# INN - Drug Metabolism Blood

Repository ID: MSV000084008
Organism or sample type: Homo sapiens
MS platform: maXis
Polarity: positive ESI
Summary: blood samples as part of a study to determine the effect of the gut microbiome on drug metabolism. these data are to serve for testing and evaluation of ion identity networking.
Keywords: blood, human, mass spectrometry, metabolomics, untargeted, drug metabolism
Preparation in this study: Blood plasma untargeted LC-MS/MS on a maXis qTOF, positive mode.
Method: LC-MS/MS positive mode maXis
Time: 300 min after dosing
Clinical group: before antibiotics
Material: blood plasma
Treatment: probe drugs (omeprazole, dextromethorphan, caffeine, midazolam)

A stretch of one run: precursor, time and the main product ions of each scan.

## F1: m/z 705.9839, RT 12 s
191.085:2 214.919:6 220.938:2 232.929:2 260.009:3 277.979:2
290.918:2 331.966:3 336.894:2 366.880:2 444.917:3 444.962:2
458.869:4 476.846:3 478.921:5 494.822:2 536.853:2 582.026:2
589.817:2 593.846:2 602.027:6 620.762:3 622.033:2 644.011:100
645.016:11 646.006:3 666.560:2 705.982:19

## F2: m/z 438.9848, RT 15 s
80.947:22 82.941:6 138.905:9 150.016:8 154.968:5 162.049:9
164.927:7 196.864:6 198.863:7 199.991:8 200.040:6 200.857:6
203.048:6 206.888:8 207.015:7 208.885:7 222.888:6 224.899:5
256.820:24 258.820:11 261.011:10 261.038:5 274.851:5 293.103:7
381.026:17 403.006:100 404.014:8 421.020:8

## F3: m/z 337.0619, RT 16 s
98.918:1 132.005:1 138.052:1 146.018:3 156.878:1 160.034:2
162.051:1 175.048:3 178.011:1 190.006:1 203.076:5 204.024:11
217.058:2 217.131:2 219.029:1 226.046:1 232.901:1 233.049:4
235.064:1 237.089:1 247.064:3 275.066:1 277.039:1 279.057:7
291.052:1 293.071:1 294.074:1 337.061:100

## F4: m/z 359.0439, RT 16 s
96.917:1 114.895:1 132.003:2 138.054:2 160.034:1 169.971:1
180.005:2 195.121:2 199.966:1 199.991:6 204.022:3 214.005:1
223.068:1 227.005:1 228.029:2 255.029:2 257.046:2 269.050:19
270.045:2 271.068:1 285.032:1 287.062:2 298.990:2 301.037:11
313.033:3 315.057:6 343.097:1 359.043:100

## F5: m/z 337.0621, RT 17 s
77.970:1 132.002:5 138.052:3 146.018:1 158.925:1 160.036:2
173.143:2 175.043:2 178.007:3 180.904:1 189.061:2 190.012:1
203.075:6 204.024:15 205.027:1 217.056:1 221.085:1 233.051:6
234.039:1 235.062:1 236.064:1 247.067:4 261.047:2 277.037:1
279.055:7 280.062:2 293.071:1 337.062:100

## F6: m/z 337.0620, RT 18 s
132.003:4 134.022:1 138.054:1 146.015:1 160.035:1 173.138:1
174.012:1 175.045:1 178.007:2 182.045:1 190.010:1 203.077:4
204.024:12 205.027:2 217.058:2 219.034:2 221.082:1 225.079:1
233.051:4 235.066:4 247.066:3 249.070:1 277.037:1 279.055:7
280.063:3 291.052:1 293.069:3 337.061:100

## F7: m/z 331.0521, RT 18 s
107.974:2 108.853:2 110.027:2 127.010:3 143.037:3 150.059:2
179.050:2 180.887:2 181.057:2 194.041:2 197.059:2 203.050:2
207.049:5 213.055:2 225.054:7 226.061:3 231.061:2 243.068:12
245.050:4 269.039:2 271.969:2 287.054:9 287.140:2 303.050:2
305.066:11 313.098:2 323.082:3 331.052:100

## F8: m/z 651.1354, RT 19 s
269.047:5 293.096:3 301.039:3 315.080:100 316.084:15 337.057:3
359.043:65 360.047:9 651.133:33

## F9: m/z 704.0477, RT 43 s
82.021:8 84.079:5 210.050:7 412.847:5 466.813:8 466.947:5
481.003:6 535.890:7 541.428:7 544.280:6 547.811:6 581.817:6
585.787:4 603.777:3 605.942:10 644.010:100 645.021:15 646.008:5
685.038:4

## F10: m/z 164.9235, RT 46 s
84.962:6 91.053:7 102.969:6 103.053:13 120.041:7 120.081:100
125.988:7 131.051:12 136.952:5 143.999:8 144.991:7 149.061:7

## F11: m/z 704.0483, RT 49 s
83.020:4 441.450:5 490.954:5 501.798:3 539.859:6 574.746:4
575.388:7 581.719:7 620.769:5 622.032:5 643.860:6 643.920:11
644.012:100 644.917:3 644.950:5 645.010:20 645.824:4 646.021:7

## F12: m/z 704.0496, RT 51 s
83.021:10 134.998:6 142.942:8 337.049:5 506.834:5 512.784:5
516.796:5 566.847:5 607.977:3 620.808:9 624.821:4 644.010:100
645.000:24

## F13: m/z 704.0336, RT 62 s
372.879:7 464.682:3 529.854:5 580.657:5 636.868:3 642.930:8
643.923:13 644.014:100 645.004:21 645.895:4 646.027:5

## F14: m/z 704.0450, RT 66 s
82.944:5 139.035:4 202.214:3 219.018:5 291.938:4 313.758:3
371.862:6 418.738:4 425.877:6 471.751:5 491.106:4 592.823:5
615.763:3 643.837:4 644.010:100 645.020:12

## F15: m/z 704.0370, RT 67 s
80.946:2 84.086:3 222.016:3 334.876:3 402.784:3 488.837:3
489.525:3 552.949:2 574.700:3 578.776:2 589.402:4 589.952:3
604.888:2 613.834:2 622.025:6 628.822:2 634.818:2 644.011:100
645.008:22 646.020:3

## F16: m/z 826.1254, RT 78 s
175.033:6 188.076:18 189.077:8 205.101:22 206.101:11 207.102:6
226.950:5 275.981:4 289.947:4 339.957:3 476.014:6 477.411:4
521.791:5 539.990:4 616.914:6 621.801:6 621.867:5 622.031:100
643.999:6 652.299:3 652.444:5 670.932:4 715.897:5 785.993:3
820.745:3

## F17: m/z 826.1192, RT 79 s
148.065:4 188.070:4 189.069:6 205.096:41 207.101:3 249.021:4
249.058:4 250.063:4 379.026:5 395.923:3 403.131:4 414.917:4
469.126:3 491.363:5 540.006:5 610.968:5 621.865:4 621.938:5
622.033:100 623.038:12 634.984:4 642.953:5 643.999:8 644.077:5
666.620:6 679.696:4 756.820:5 779.809:4

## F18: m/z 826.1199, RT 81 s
146.063:5 168.969:4 188.073:17 189.073:6 205.094:25 206.102:5
207.069:4 249.978:3 401.123:3 411.980:2 543.124:3 610.331:4
621.027:4 622.030:100 622.731:2 623.034:9 624.032:2 625.993:2
633.956:3 642.802:2 644.003:7 665.000:3 707.053:2 747.008:3
779.901:6

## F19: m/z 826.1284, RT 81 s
144.084:3 188.072:16 205.100:31 331.958:2 349.976:2 413.986:3
436.980:3 437.977:3 477.992:6 491.503:3 503.986:3 538.690:3
558.014:5 604.027:3 621.879:2 622.026:100 623.026:8 624.039:4
627.367:4 628.908:3 644.020:10 677.583:2 691.062:3 699.148:2
724.010:2 743.455:3 781.030:3 781.958:4

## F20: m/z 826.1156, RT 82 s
118.063:3 146.059:3 188.073:12 189.076:3 205.095:23 205.126:4
206.100:8 249.063:4 268.985:3 475.982:3 487.090:4 517.025:4
560.867:6 603.513:6 613.523:7 616.919:4 621.914:3 621.946:4
622.030:100 623.034:22 644.012:11 671.562:4 673.826:6 697.223:3
699.022:3 717.820:4 726.836:4 766.002:3

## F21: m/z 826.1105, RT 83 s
182.099:2 188.072:16 189.078:2 203.051:5 205.097:33 206.099:3
249.070:6 349.962:3 393.975:4 415.958:2 470.124:3 512.950:3
513.884:2 540.048:3 561.006:3 602.027:2 622.031:100 622.141:3
623.026:11 623.165:6 626.039:4 643.985:3 644.031:3 648.462:5
693.544:2 707.112:3 746.996:3 762.719:3

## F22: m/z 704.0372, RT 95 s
132.990:3 175.037:4 336.878:5 428.837:3 500.025:4 504.859:6
509.222:5 518.912:3 553.752:3 572.841:6 590.896:4 626.357:4
632.691:3 638.770:3 643.920:12 644.009:100 645.013:33 646.017:2

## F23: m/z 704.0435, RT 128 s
80.947:8 83.022:8 328.816:5 345.976:7 386.951:5 412.825:4
444.860:4 453.788:7 456.747:10 575.058:7 622.032:5 631.438:4
643.956:12 644.012:100 644.126:7 645.014:20 646.004:10 647.012:7
647.910:4

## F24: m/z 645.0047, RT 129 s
80.945:64 83.020:100 265.969:85 319.982:90 424.835:59 483.813:85
539.548:90 558.894:62 561.732:54 622.054:62

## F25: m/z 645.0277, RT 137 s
135.005:9 221.928:9 222.064:16 245.064:10 290.938:14 297.905:13
414.020:9 447.932:9 458.075:16 466.911:10 490.916:13 519.050:12
524.913:11 529.842:17 569.242:16 630.034:13 636.278:27 645.019:100

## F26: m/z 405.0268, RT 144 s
86.096:91 99.051:9 130.067:15 133.099:11 159.091:35 175.119:33
201.065:11 201.150:16 217.084:9 252.147:11 271.173:14 277.143:16
279.922:11 288.204:100 289.205:11 326.948:12 355.288:12 378.881:9
394.478:16 397.217:8 401.287:28

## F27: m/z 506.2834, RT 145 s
129.103:21 131.077:11 147.072:9 159.090:38 160.094:8 175.117:17
235.832:8 246.188:8 252.143:8 373.215:12 392.170:8 395.213:10
399.249:8 403.012:10 420.889:13 421.136:11 425.523:10 437.982:10
450.251:13 459.245:12 459.913:14 488.309:10 501.530:31 501.769:9
502.031:10 503.225:11 503.271:10 506.281:100

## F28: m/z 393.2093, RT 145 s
219.143:3 254.935:3 255.051:2 288.781:3 343.008:2 353.986:2
390.999:2 391.274:3 393.209:100

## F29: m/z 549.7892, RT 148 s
110.070:19 130.069:6 163.002:7 170.060:7 199.070:6 199.177:6
206.921:6 240.172:6 280.940:8 299.105:8 314.911:8 316.123:9
383.200:7 406.153:7 411.054:9 441.785:7 446.198:6 452.143:14
453.208:6 453.932:9 491.051:8 518.606:7 524.946:10 537.786:20
538.890:10 542.790:6 548.046:7 549.783:100

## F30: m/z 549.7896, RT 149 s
102.057:5 110.071:13 175.120:7 182.044:5 195.964:6 257.149:6
270.009:6 316.988:5 324.143:14 337.094:6 341.189:5 346.932:6
357.002:7 416.721:6 440.976:4 454.199:9 472.296:5 473.290:6
476.748:8 482.872:5 491.311:5 491.469:8 502.156:6 505.237:9
514.998:6 530.799:6 548.039:6 549.785:100

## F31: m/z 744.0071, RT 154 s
80.948:9 157.097:9 197.088:9 212.094:9 240.132:14 282.079:10
292.115:10 337.151:10 338.162:8 425.729:8 439.117:9 497.199:8
587.204:9 594.211:20 611.940:8 612.856:8 641.678:8 644.746:9
654.289:11 666.328:8 673.024:10 688.372:9 732.333:10 733.196:8
737.669:20 740.290:13 742.337:9 744.007:100

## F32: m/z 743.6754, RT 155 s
230.074:29 232.985:24 237.136:18 263.085:16 268.128:19 318.123:14
329.047:14 337.159:17 364.164:16 382.187:15 416.712:15 462.254:16
497.195:20 505.268:26 529.127:15 578.308:18 578.810:17 594.209:17
622.039:15 644.010:34 652.317:14 654.632:16 676.314:16 680.354:32
689.360:14 723.254:15 731.988:15 743.676:100

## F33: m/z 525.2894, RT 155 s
148.053:3 197.046:3 214.017:2 221.138:2 267.042:3 270.979:2
314.123:2 328.095:3 345.142:2 377.989:2 379.983:2 398.938:3
410.470:2 414.264:2 425.179:2 464.939:4 483.026:2 488.865:2
520.037:3 525.286:100

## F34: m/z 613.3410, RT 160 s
113.060:4 240.133:4 266.163:5 328.881:6 333.894:6 335.042:4
397.241:5 432.886:5 456.746:4 458.975:3 466.952:3 521.970:6
524.848:3 527.458:5 578.227:5 588.163:11 590.918:3 610.390:3
613.337:100

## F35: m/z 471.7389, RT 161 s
86.097:100 132.101:35 175.029:22 246.887:21 318.885:37 320.737:25
355.000:26 358.132:29 359.131:27 363.035:25 383.047:22 392.289:22
393.159:24 406.022:19 428.964:24 429.029:27 433.106:21 436.177:22

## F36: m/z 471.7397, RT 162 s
132.101:69 185.075:71 226.196:64 245.183:91 270.936:60 275.011:67
299.140:71 311.090:71 327.125:49 334.946:53 374.993:100 378.986:47
418.220:73 436.220:73 439.114:42 453.351:67 454.971:62

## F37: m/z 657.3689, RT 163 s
210.986:9 326.949:9 338.895:11 342.868:8 352.743:9 368.923:8
430.028:9 448.982:5 465.227:9 474.915:7 486.028:10 513.958:7
518.152:6 520.871:12 570.867:7 575.993:7 589.280:10 600.791:12
608.970:7 636.214:6 657.368:100

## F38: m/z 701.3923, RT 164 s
173.943:9 279.065:5 314.922:6 322.884:7 332.857:7 358.755:7
418.931:5 458.257:5 511.993:4 521.858:5 532.114:5 543.870:5
544.814:8 580.859:4 610.827:8 644.012:100 644.995:6 648.102:7
689.018:7 697.982:5 701.399:75

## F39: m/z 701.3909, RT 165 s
135.004:10 139.057:9 361.448:8 369.109:10 377.997:7 424.952:6
436.928:7 483.134:5 491.005:9 522.910:8 538.851:8 577.113:5
593.989:7 596.233:6 602.027:12 602.848:10 613.980:5 634.790:4
641.858:5 643.901:6 643.937:6 644.009:100 645.010:10 648.312:5
657.974:6 699.294:8 701.400:74

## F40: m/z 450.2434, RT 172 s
120.081:6 135.004:8 153.095:10 189.046:5 207.863:5 209.155:6
274.141:5 314.772:5 315.085:7 336.969:7 350.951:8 355.040:4
362.976:6 363.111:5 377.989:6 384.903:7 405.990:6 432.158:7
439.266:5 450.246:100

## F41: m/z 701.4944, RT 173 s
135.005:13 172.008:4 236.918:6 288.893:5 288.917:5 362.016:4
382.035:6 385.916:6 389.885:6 416.817:5 416.912:5 435.091:6
447.772:7 455.837:9 489.890:6 495.105:9 506.990:7 544.852:7
552.755:9 565.077:6 582.837:6 593.733:4 595.178:5 644.013:100
645.004:7 657.210:5 698.287:5 701.493:60

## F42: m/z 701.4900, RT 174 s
80.948:12 213.132:13 256.906:6 310.844:10 311.088:7 375.006:5
394.205:6 411.041:6 464.932:9 476.980:5 478.849:5 495.821:6
505.166:9 516.959:7 521.965:9 536.823:8 570.034:9 570.983:8
572.992:9 573.102:9 587.240:5 608.947:9 624.006:14 626.789:5
644.009:100 644.943:8 671.229:6 701.496:40

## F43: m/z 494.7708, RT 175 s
148.079:73 149.095:50 162.924:45 188.919:40 281.122:29 281.151:28
298.147:41 309.951:32 320.094:29 320.200:34 321.105:100 332.988:22
338.881:26 356.918:35 357.923:55 364.870:35 372.187:30 384.993:22
419.017:22 442.087:49 442.967:35 454.832:22 494.778:94

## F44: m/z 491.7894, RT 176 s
89.060:84 102.064:32 133.087:68 144.078:94 147.079:100 149.061:92
151.010:80 206.938:78 212.964:42 297.098:48 300.239:44 314.987:64
315.228:56 320.142:90 321.975:34 335.989:62 353.193:44 372.769:48
375.889:62 394.427:52 414.945:48 434.023:66 463.230:66

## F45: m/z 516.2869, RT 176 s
107.050:7 133.087:7 200.948:5 204.059:7 208.115:10 226.909:8
259.080:5 288.928:9 291.016:6 295.207:4 320.143:7 337.142:7
339.066:4 339.140:7 357.093:15 393.052:5 415.035:4 418.171:8
457.048:6 470.309:5 471.558:8 483.213:7 493.016:6 505.802:5
513.171:8 513.809:7 513.986:4 516.285:100

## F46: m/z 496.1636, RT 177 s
99.006:11 155.099:12 163.117:16 199.144:9 211.046:10 227.140:11
235.039:18 239.178:11 243.151:13 257.189:14 258.195:14 285.184:37
303.193:100 304.192:14 320.133:13 321.134:14 321.206:8 322.214:13
323.017:10 344.124:9 344.929:11 354.097:12 414.062:8 450.973:8
451.987:13 493.153:15 494.265:9 496.159:49

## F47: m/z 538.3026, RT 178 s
163.114:8 177.095:8 178.093:10 266.918:9 268.882:8 277.066:6
280.155:11 285.175:7 291.034:6 342.198:7 343.157:11 365.153:8
395.936:7 415.207:7 421.202:12 431.108:8 438.358:9 454.900:10
464.922:6 473.532:7 479.105:7 479.931:6 527.299:8 535.796:9
536.123:8 536.169:15 536.323:14 538.303:100

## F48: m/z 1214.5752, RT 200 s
204.084:18 217.080:23 256.084:20 274.092:100 292.105:36 366.141:13
495.188:14 656.350:16 1095.488:17 1104.859:13 1120.620:13 1132.194:13
1169.490:13 1178.566:17 1196.302:13 1196.906:18 1198.095:13 1202.378:13
1202.414:16 1207.746:24 1209.276:15 1210.386:13 1210.835:18 1211.034:29
1212.619:27 1214.570:23

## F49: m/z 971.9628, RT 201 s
121.027:10 138.056:11 148.035:9 159.092:15 161.094:17 162.095:8
178.050:13 197.047:8 201.125:14 204.086:11 205.085:9 215.057:15
274.095:100 292.105:26 417.166:10 483.189:11 569.256:13 604.798:9
617.841:12 704.803:8 715.344:10 844.185:10 886.127:9 900.021:10
936.558:9 965.033:9 969.720:9 969.889:9

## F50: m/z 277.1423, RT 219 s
99.985:13 152.946:4 178.028:4 197.873:5 201.042:5 229.972:6
237.134:9 275.281:7 277.141:100

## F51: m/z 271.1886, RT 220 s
88.073:8 135.046:7 156.015:6 188.918:10 201.049:22 202.056:11
225.182:9 248.025:12 255.126:11 255.157:16 256.257:14 263.153:9
269.210:7 271.188:100
